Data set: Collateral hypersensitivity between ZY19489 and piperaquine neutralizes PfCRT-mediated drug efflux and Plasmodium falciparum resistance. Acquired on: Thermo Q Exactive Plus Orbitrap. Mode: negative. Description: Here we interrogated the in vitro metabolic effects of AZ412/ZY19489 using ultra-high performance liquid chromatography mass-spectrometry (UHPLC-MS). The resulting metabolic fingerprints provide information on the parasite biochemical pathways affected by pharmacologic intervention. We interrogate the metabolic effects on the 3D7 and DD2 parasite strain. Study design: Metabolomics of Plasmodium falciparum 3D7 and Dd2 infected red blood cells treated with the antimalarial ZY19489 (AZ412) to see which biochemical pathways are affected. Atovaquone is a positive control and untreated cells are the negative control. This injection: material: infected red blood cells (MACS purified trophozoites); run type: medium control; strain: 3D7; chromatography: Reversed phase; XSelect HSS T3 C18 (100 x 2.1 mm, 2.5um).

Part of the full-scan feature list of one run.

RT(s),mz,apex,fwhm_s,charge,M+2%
925,188.093,8.2e4,14,-,-
925,170.119,3.5e5,51,-,-
925,189.077,1.0e5,8,-,-
925,257.151,7.1e4,8,-,-
926,217.072,4.5e5,6,1,-
926,155.002,2.3e5,72,-,-
926,278.117,6.9e4,23,-,-
927,278.942,1.1e5,22,-,-
927,184.135,9.2e4,12,-,-
927,266.153,6.2e4,9,-,-
928,168.103,3.2e5,8,1,-
928,399.324,1.4e5,9,1,-
928,281.123,8.8e4,7,-,-
928,305.024,1.5e5,6,-,-
928,263.998,1.3e5,5,-,-
928,394.105,9.7e4,6,1,-
929,227.129,4.0e5,5,1,-
929,276.107,8.8e4,5,-,-
930,171.067,5.3e5,3,-,-
930,127.002,1.1e5,68,-,-
930,219.144,7.3e4,4,-,-
930,300.019,7.3e4,5,-,-
930,169.051,1.0e5,4,-,-
930,202.109,7.5e4,11,-,-
930,250.122,6.3e4,6,-,-
933,505.990,8.4e4,8,-,-
935,300.219,7.5e4,9,1,-
939,286.167,2.7e5,14,1,-
939,262.122,9.1e4,9,1,34
940,303.193,2.5e5,11,1,-
943,306.193,6.5e4,14,1,-
943,343.261,7.6e4,14,1,-
944,548.792,7.7e4,30,-,-
945,357.277,9.1e4,11,1,-
945,534.777,8.9e4,30,-,-
947,351.312,9.3e4,27,-,-
948,282.148,5.4e5,10,1,32
948,888.847,2.1e5,23,1,-
948,271.955,1.9e5,6,1,9
948,372.318,8.7e4,22,-,-
949,516.766,2.8e5,25,-,-
949,576.787,1.9e5,29,-,-
949,832.784,1.4e5,22,1,-
949,293.140,7.5e4,7,1,-
949,703.631,7.1e4,22,-,-
949,347.256,6.9e4,9,1,-
949,411.397,6.7e4,16,1,-
950,301.250,5.0e5,10,1,-
950,361.272,2.7e5,9,1,-
950,337.227,1.1e5,9,1,31
950,347.024,1.0e5,6,1,-
950,255.960,7.5e4,5,-,-
951,277.018,5.6e5,6,1,5
952,264.138,2.4e5,16,1,35
953,415.355,1.5e5,17,-,-
960,392.265,2.5e5,9,1,-
960,391.268,1.1e5,9,1,34
964,300.255,1.9e5,10,1,-
964,298.239,8.3e4,13,1,-
964,256.229,3.2e5,8,1,-
966,904.841,9.1e4,20,-,-
966,859.165,9.1e4,10,1,-
968,272.115,2.0e5,7,1,-
968,254.140,9.9e4,9,1,-
968,383.293,6.7e4,14,1,-
968,266.058,8.2e4,6,1,-
971,397.308,1.4e5,10,1,-
972,340.261,6.2e4,8,1,-
973,385.308,7.5e4,28,1,-
974,270.135,7.2e4,12,1,-
976,375.279,1.1e5,12,1,32
977,270.208,1.1e5,9,1,-
978,296.187,2.2e5,8,1,-
978,356.209,1.3e5,10,1,-
978,532.108,8.0e4,7,1,-
979,260.187,9.0e4,21,1,-
979,254.213,7.2e4,10,1,-
979,292.139,6.1e4,8,-,-
980,415.319,9.0e4,12,1,-
981,391.274,8.4e4,9,1,28
981,895.847,1.5e5,14,1,10
982,250.182,7.0e4,9,1,-
983,302.198,1.8e5,10,1,-
983,316.141,9.8e4,10,1,-
983,447.420,8.8e4,16,2,-
983,345.277,8.3e4,20,1,-
983,285.256,7.1e4,13,1,-
983,395.293,6.5e4,12,1,-
985,911.878,6.2e4,18,1,11
985,879.852,2.3e5,18,1,-
985,694.637,2.3e5,20,1,-
985,823.789,2.1e5,20,1,-
985,345.817,1.3e5,20,2,-
985,347.315,8.2e4,18,2,-
988,346.815,5.8e5,18,1,-
990,265.128,6.0e5,9,1,2
990,319.213,4.4e5,6,1,-
990,327.199,2.2e5,6,1,-
990,388.272,1.2e5,9,1,-
990,341.196,9.8e4,5,1,-
